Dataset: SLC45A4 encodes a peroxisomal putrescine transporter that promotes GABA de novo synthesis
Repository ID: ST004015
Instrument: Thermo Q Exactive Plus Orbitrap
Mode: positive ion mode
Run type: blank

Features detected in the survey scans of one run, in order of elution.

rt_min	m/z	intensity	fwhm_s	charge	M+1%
3.00	159.149	4.1e4	9	-	-
3.00	207.989	3.8e4	3	-	-
3.00	296.206	3.7e4	6	-	-
3.00	344.032	3.5e4	13	-	-
3.00	180.138	3.4e4	2	-	-
3.00	247.053	3.1e4	4	-	-
3.00	126.103	3.0e4	2	-	-
3.01	323.991	3.7e4	3	-	-
3.02	306.028	5.4e4	61	-	-
3.02	89.060	3.5e4	8	-	-
3.02	181.133	3.2e4	3	-	-
3.02	186.148	3.1e4	4	-	-
3.02	220.971	2.9e4	2	-	-
3.03	197.992	4.2e4	19	-	-
3.03	160.133	3.3e4	4	-	-
3.03	532.160	3.7e4	7	-	-
3.03	200.059	3.6e4	8	-	-
3.03	324.987	3.3e4	3	-	-
3.03	243.083	3.3e4	2	-	-
3.04	168.025	3.9e4	19	-	-
3.04	327.016	3.4e4	12	-	-
3.04	282.032	3.8e4	12	-	-
3.04	280.175	3.7e4	9	-	-
3.04	265.956	3.7e4	4	-	-
3.04	198.055	3.2e4	6	-	-
3.04	368.264	2.9e4	4	-	-
3.05	158.117	3.4e4	8	-	-
3.06	352.305	3.6e4	3	-	-
3.07	282.026	3.5e4	4	-	-
3.07	413.266	3.8e4	2	-	-
3.08	247.968	3.4e4	2	-	-
3.08	154.134	3.3e4	7	-	-
3.08	109.076	3.9e4	13	-	-
3.08	207.989	3.6e4	5	-	-
3.09	323.002	5.8e4	6	-	-
3.09	200.042	4.2e4	8	-	-
3.09	441.981	4.0e4	5	-	-
3.09	172.170	3.7e4	16	-	-
3.09	101.116	3.5e4	5	-	-
3.09	224.009	3.9e4	10	-	-
3.09	368.264	3.4e4	3	-	-
3.09	179.054	3.3e4	3	-	-
3.09	449.336	3.2e4	3	-	-
3.10	259.154	4.0e4	2	-	-
3.10	407.283	3.7e4	6	-	-
3.10	179.067	3.5e4	3	-	-
3.10	328.977	3.4e4	2	-	-
3.10	115.076	3.0e4	2	-	-
3.11	162.009	5.3e4	35	-	-
3.11	438.968	3.4e4	12	-	-
3.11	213.160	4.2e4	28	-	-
3.11	179.128	3.9e4	5	-	-
3.11	178.986	3.9e4	6	-	-
3.11	425.026	3.5e4	10	-	-
3.11	367.238	3.5e4	7	-	-
3.11	80.989	3.0e4	6	-	-
3.12	230.056	7.5e4	11	-	-
3.12	170.129	3.4e4	7	-	-
3.12	118.065	4.1e4	10	-	-
3.13	107.071	3.8e4	6	-	-
3.13	120.056	3.7e4	3	-	-
3.13	310.061	3.5e4	6	-	-
3.13	261.047	3.4e4	3	-	-
3.13	352.305	4.8e4	9	-	-
3.13	301.983	4.0e4	23	-	-
3.13	209.153	3.9e4	16	-	-
3.13	162.969	3.3e4	3	-	-
3.14	180.138	3.7e4	5	-	-
3.14	111.056	3.7e4	7	-	-
3.14	140.986	3.6e4	6	-	-
3.14	284.046	3.1e4	2	-	-
3.14	299.039	3.1e4	7	-	-
3.14	98.060	3.2e4	3	-	-
3.15	413.265	3.5e4	6	-	-
3.15	247.968	3.4e4	4	-	-
3.16	166.086	4.4e4	20	-	-
3.16	457.959	3.3e4	9	-	-
3.16	218.154	3.2e4	2	-	-
3.16	181.133	3.0e4	5	-	-
3.17	114.066	1.7e5	8	-	-
3.17	309.024	3.8e4	5	-	-
3.17	265.956	3.7e4	6	-	-
3.17	165.965	3.7e4	22	-	-
3.17	160.133	3.5e4	5	-	-
3.17	198.055	3.1e4	3	-	-
3.17	80.989	3.6e4	9	-	-
3.17	119.126	3.3e4	2	-	-
3.18	293.195	3.4e4	4	-	-
3.18	335.181	3.3e4	3	-	-
3.19	149.013	3.5e4	4	-	-
3.19	197.128	3.1e4	2	-	-
3.20	282.031	4.1e4	1	-	-
3.20	173.128	3.7e4	13	-	-
3.20	532.160	3.7e4	10	-	-
3.20	408.308	3.0e4	3	-	-
3.21	166.048	9.8e4	21	-	-
3.21	318.191	3.7e4	4	-	-
3.22	103.087	3.9e4	7	-	-
3.22	378.960	3.5e4	2	-	-
3.22	190.050	9.9e4	372	-	-
3.22	291.252	4.1e4	8	-	-
3.22	180.138	3.7e4	13	-	-
3.23	216.128	3.1e4	3	-	-
3.23	143.036	3.0e4	3	-	-
3.23	111.056	4.3e4	4	-	-
3.23	447.986	4.0e4	24	-	-
3.25	270.279	4.0e4	27	-	-
3.25	181.106	3.2e4	13	-	-
3.25	309.024	3.2e4	5	-	-
3.25	201.002	4.2e4	3	-	-
3.25	155.106	3.6e4	13	-	-
3.25	166.122	3.5e4	12	-	-
3.25	141.998	3.2e4	5	-	-
3.25	119.126	3.0e4	3	-	-
3.26	159.970	3.8e4	10	-	-
3.26	207.043	3.6e4	5	-	-
3.26	141.091	3.2e4	5	-	-
3.26	144.032	3.0e4	4	-	-
3.26	98.060	3.8e4	3	-	-
3.26	324.201	3.2e4	2	-	-
3.26	359.991	3.1e4	5	-	-
3.27	92.071	5.4e4	25	-	-
3.27	141.102	3.6e4	13	-	-
3.27	184.056	4.4e4	17	-	-
3.27	200.042	4.3e4	3	-	-
3.27	326.056	3.2e4	2	-	-
3.27	310.201	3.2e4	5	-	-
3.28	159.149	3.8e4	13	-	-
3.29	98.072	4.6e4	61	-	-
3.29	181.133	3.9e4	17	-	-
3.29	259.075	3.6e4	2	-	-
3.29	318.191	3.3e4	2	-	-
3.29	425.026	3.0e4	5	-	-
3.29	81.045	7.7e4	245	-	-
3.29	126.103	4.7e4	9	-	-
3.30	267.171	4.0e4	8	-	-
3.30	156.150	4.0e4	24	-	-
3.30	197.128	3.9e4	6	-	-
3.30	224.009	3.6e4	4	-	-
3.30	172.170	3.5e4	3	-	-
3.30	327.032	3.2e4	4	-	-
3.30	143.018	3.0e4	10	-	-
3.31	238.937	5.4e4	12	-	-
3.31	407.283	3.6e4	11	-	-
3.31	137.107	3.2e4	5	-	-
3.31	111.056	3.6e4	21	-	-
3.32	99.056	3.3e4	15	-	-
3.32	206.139	3.2e4	5	-	-
3.33	280.175	3.6e4	6	-	-
3.33	367.238	3.4e4	4	-	-
3.33	352.305	3.9e4	3	-	-
3.33	201.002	3.8e4	4	-	-
3.33	210.133	3.7e4	10	-	-
3.33	449.337	3.0e4	2	-	-
3.34	266.196	3.9e4	27	-	-
3.34	282.191	3.4e4	4	-	-
3.34	327.017	2.9e4	5	-	-
3.34	186.185	4.1e4	28	-	-
3.34	309.282	3.9e4	5	-	-
3.34	103.087	3.4e4	4	-	-
3.34	178.986	3.3e4	3	-	-
3.35	165.138	3.3e4	2	-	-
3.35	240.144	3.0e4	2	-	-
3.35	214.942	7.0e4	8	-	-
3.35	300.992	5.9e4	9	-	-
3.35	194.010	5.5e4	7	-	-
3.35	179.067	3.4e4	11	-	-
3.35	139.050	3.3e4	3	-	-
3.36	197.960	1.5e5	12	-	-
3.36	198.965	5.3e4	7	-	-
3.36	264.180	3.5e4	20	-	-
3.36	344.984	3.4e4	2	-	-
3.36	200.962	3.2e4	5	-	-
3.36	298.995	1.8e5	14	-	-
3.36	300.974	8.3e4	12	-	-
3.36	199.957	5.6e4	11	-	-
3.36	80.948	4.9e4	7	-	-
3.36	200.042	4.6e4	4	-	-
3.36	355.949	4.5e4	7	-	-
3.36	211.984	4.4e4	6	-	-
3.36	272.962	4.0e4	7	-	-
3.36	198.055	4.0e4	14	-	-
3.36	185.164	3.8e4	13	-	-
3.36	183.011	3.8e4	6	-	-
3.36	302.196	3.7e4	9	-	-
3.36	179.054	3.1e4	4	-	-
3.36	188.092	3.1e4	3	-	-
3.36	229.199	3.0e4	3	-	-
3.37	339.971	5.6e4	21	-	-
3.38	238.987	1.1e5	12	-	-
3.38	209.987	6.3e4	9	-	-
3.38	367.237	4.1e4	6	-	-
3.38	111.117	3.9e4	17	-	-
3.38	160.133	3.6e4	16	-	-
3.38	183.078	3.1e4	6	-	-
3.38	198.010	1.6e5	9	-	-
3.38	302.972	4.7e4	12	-	-
3.38	327.032	3.9e4	3	-	-
3.38	165.965	3.8e4	4	-	-
3.38	158.981	3.6e4	5	-	-
3.38	228.123	2.9e4	5	-	-
3.39	256.984	1.2e5	12	-	-
3.39	156.984	9.0e4	8	-	-
3.39	184.030	6.7e4	9	-	-
3.39	216.939	4.8e4	7	-	-
3.39	210.196	4.4e4	8	-	-
3.39	316.970	3.9e4	5	-	-
3.39	153.090	3.7e4	15	-	-
3.39	172.170	3.7e4	2	-	-
3.39	149.117	3.5e4	3	-	-
3.39	211.012	3.1e4	3	-	-
3.39	170.129	4.4e4	19	-	-
3.39	179.128	3.9e4	3	-	-
3.39	241.007	3.5e4	4	-	-
3.40	314.973	8.2e4	11	-	-
3.40	181.982	6.8e4	17	-	-
3.40	316.952	5.0e4	10	-	-
3.40	115.076	3.3e4	3	-	-
3.40	258.982	5.5e4	12	-	-
3.40	532.160	3.8e4	8	-	-
3.40	344.032	3.4e4	20	-	-
3.40	168.960	3.2e4	2	-	-
3.42	169.133	5.2e4	28	-	-
3.42	167.106	4.3e4	47	-	-
3.42	87.056	3.7e4	8	-	-
3.42	306.300	3.4e4	7	-	-
3.42	203.091	3.1e4	7	-	-
3.43	297.961	4.0e4	9	-	-
3.43	119.126	3.1e4	4	-	-
3.43	185.117	3.0e4	4	-	-
3.43	166.086	3.5e4	8	-	-
3.44	228.159	4.1e4	23	-	-
3.44	335.181	3.1e4	5	-	-
3.44	203.056	3.0e4	4	-	-
3.44	98.072	4.0e4	20	-	-
3.44	184.133	3.0e4	3	-	-
3.45	273.189	4.0e4	28	-	-
3.45	185.164	3.8e4	6	-	-
3.45	214.974	2.9e4	3	-	-
3.45	180.950	4.5e4	3	-	-
3.45	172.170	3.5e4	3	-	-
3.45	197.128	3.5e4	5	-	-
3.45	267.171	3.4e4	3	-	-
3.45	218.138	3.3e4	3	-	-
3.46	175.090	4.7e4	113	-	-
3.46	224.009	3.1e4	3	-	-
3.47	306.263	5.0e4	69	-	-
3.47	309.282	3.2e4	2	-	-
3.47	280.175	4.5e4	8	-	-
3.47	159.149	4.1e4	15	-	-
3.47	359.991	3.9e4	6	-	-
3.47	188.164	3.8e4	9	-	-
3.48	99.056	3.9e4	9	-	-
3.48	162.969	3.8e4	28	-	-
3.48	117.139	3.1e4	2	-	-
3.48	174.112	4.6e4	76	-	-
3.48	141.102	3.8e4	5	-	-
3.48	109.076	3.6e4	28	-	-
3.49	111.039	5.4e4	43	-	-
3.49	181.105	3.5e4	6	-	-
3.49	149.117	4.2e4	4	-	-
3.49	133.086	3.4e4	8	-	-
3.50	201.002	4.9e4	4	-	-
3.50	155.106	3.6e4	8	-	-
3.50	302.196	3.4e4	10	-	-
3.50	183.011	3.2e4	4	-	-
3.51	225.108	4.2e4	12	-	-
3.51	299.040	3.9e4	8	-	-
3.51	115.076	3.4e4	4	-	-
3.51	179.128	3.4e4	6	-	-
3.51	407.283	3.2e4	2	-	-
3.52	496.956	3.9e4	10	-	-
3.52	184.133	3.5e4	6	-	-
3.52	126.103	3.1e4	3	-	-
3.52	166.048	9.5e4	4	-	-
3.52	301.983	4.7e4	9	-	-
3.52	327.032	3.7e4	16	-	-
3.52	172.170	3.0e4	2	-	-
3.53	143.018	4.3e4	22	-	-
3.53	362.982	3.7e4	14	-	-
3.53	185.117	3.3e4	2	-	-
3.53	186.148	3.3e4	14	-	-
3.53	309.024	3.6e4	5	-	-
3.53	210.196	3.6e4	5	-	-
3.53	261.047	3.4e4	5	-	-
3.53	173.128	3.3e4	2	-	-
3.54	166.122	3.4e4	6	-	-
3.54	180.138	3.3e4	7	-	-
3.54	264.180	3.2e4	10	-	-
3.54	245.971	4.1e4	32	-	-
3.54	180.951	3.7e4	2	-	-
3.55	219.017	4.6e4	41	-	-
3.55	442.000	3.6e4	4	-	-
3.56	343.036	3.8e4	6	-	-
3.56	344.227	3.7e4	4	-	-
3.56	186.185	3.4e4	4	-	-
3.56	107.071	3.4e4	27	-	-
3.57	120.056	4.2e4	20	-	-
3.57	164.067	3.2e4	6	-	-
3.57	115.076	3.1e4	2	-	-
3.57	324.201	2.9e4	4	-	-
3.57	328.977	3.2e4	2	-	-
3.57	203.091	3.1e4	2	-	-
3.58	337.983	5.2e4	52	-	-
3.58	210.133	3.6e4	5	-	-
3.58	224.088	3.5e4	25	-	-
3.58	130.123	3.1e4	4	-	-
3.58	101.116	4.4e4	15	-	-
3.58	229.198	4.0e4	8	-	-
3.59	129.052	3.5e4	6	-	-
3.59	158.165	3.4e4	3	-	-
3.59	261.047	3.3e4	2	-	-
3.60	180.951	3.6e4	4	-	-
3.60	350.035	3.5e4	6	-	-
3.60	335.181	3.3e4	11	-	-
3.60	87.056	3.2e4	4	-	-
3.60	293.195	3.0e4	3	-	-
3.60	465.001	4.3e4	23	-	-
3.60	144.032	4.2e4	15	-	-
3.60	298.986	3.9e4	18	-	-
3.60	280.175	3.6e4	16	-	-
3.60	266.052	3.4e4	2	-	-
3.61	184.081	6.6e4	21	-	-
3.61	179.128	3.1e4	3	-	-
3.61	80.050	6.5e4	33	-	-
3.61	407.282	3.9e4	6	-	-
3.61	83.050	3.4e4	11	-	-
3.61	197.128	3.4e4	8	-	-
3.62	449.336	3.4e4	6	-	-
3.62	313.000	3.3e4	8	-	-
3.62	73.077	3.2e4	6	-	-
3.62	309.282	3.2e4	10	-	-
3.62	322.258	3.0e4	2	-	-
3.62	280.979	4.9e4	38	-	-
3.62	426.021	4.4e4	10	-	-
3.62	230.056	4.3e4	15	-	-
3.62	177.007	4.2e4	34	-	-
3.62	103.087	3.5e4	11	-	-
3.62	198.055	3.3e4	5	-	-
3.62	342.000	3.2e4	3	-	-
3.63	306.028	4.4e4	31	-	-
3.63	166.086	4.2e4	4	-	-
3.63	208.180	6.7e4	202	-	-
3.63	350.018	5.9e4	55	-	-
3.63	316.001	5.0e4	20	-	-
3.63	141.998	4.4e4	28	-	-
3.63	141.102	3.9e4	5	-	-
3.64	202.027	4.2e4	16	-	-
3.64	384.010	3.6e4	16	-	-
3.64	203.091	3.5e4	4	-	-
3.65	155.106	3.7e4	5	-	-
3.65	172.170	3.7e4	11	-	-
3.65	99.056	3.7e4	6	-	-
3.65	359.991	3.6e4	8	-	-
3.65	173.128	3.4e4	3	-	-
3.65	156.150	3.4e4	2	-	-
3.65	299.039	3.2e4	4	-	-
3.65	143.036	3.1e4	4	-	-
3.65	326.056	3.5e4	17	-	-
3.65	181.105	3.5e4	14	-	-
3.65	98.060	3.4e4	22	-	-
3.66	186.148	3.5e4	7	-	-
3.66	262.164	3.4e4	4	-	-
3.67	149.117	3.8e4	6	-	-
3.67	140.986	3.8e4	6	-	-
3.67	193.002	3.6e4	2	-	-
3.67	179.067	3.5e4	6	-	-
3.67	216.028	3.3e4	3	-	-
3.67	344.227	3.8e4	2	-	-
3.67	142.086	3.1e4	2	-	-
3.67	165.091	3.0e4	3	-	-
3.68	159.149	4.3e4	11	-	-
3.68	293.195	3.9e4	6	-	-
3.68	266.052	3.3e4	2	-	-
3.69	243.083	3.6e4	4	-	-
3.69	197.128	3.3e4	3	-	-
3.69	166.122	3.2e4	3	-	-
3.69	180.138	4.0e4	9	-	-
3.69	166.086	3.7e4	4	-	-
3.70	373.175	4.0e4	4	-	-
3.70	258.169	3.8e4	11	-	-
3.70	426.021	3.6e4	5	-	-
3.70	313.000	3.4e4	4	-	-
3.70	138.027	3.1e4	10	-	-
3.71	119.126	3.4e4	3	-	-
3.72	206.139	3.6e4	2	-	-
3.72	141.102	3.5e4	3	-	-
3.72	184.133	3.9e4	9	-	-
3.72	179.128	3.4e4	4	-	-
3.73	181.133	4.1e4	7	-	-
3.73	228.971	3.3e4	4	-	-
3.74	149.117	4.0e4	9	-	-
3.74	344.032	3.8e4	8	-	-
3.74	240.144	3.6e4	11	-	-
3.74	299.040	3.0e4	2	-	-
3.74	101.116	4.5e4	17	-	-
3.75	310.201	4.0e4	6	-	-
3.75	179.067	3.8e4	14	-	-
3.75	143.036	3.5e4	2	-	-
3.75	156.150	3.4e4	5	-	-
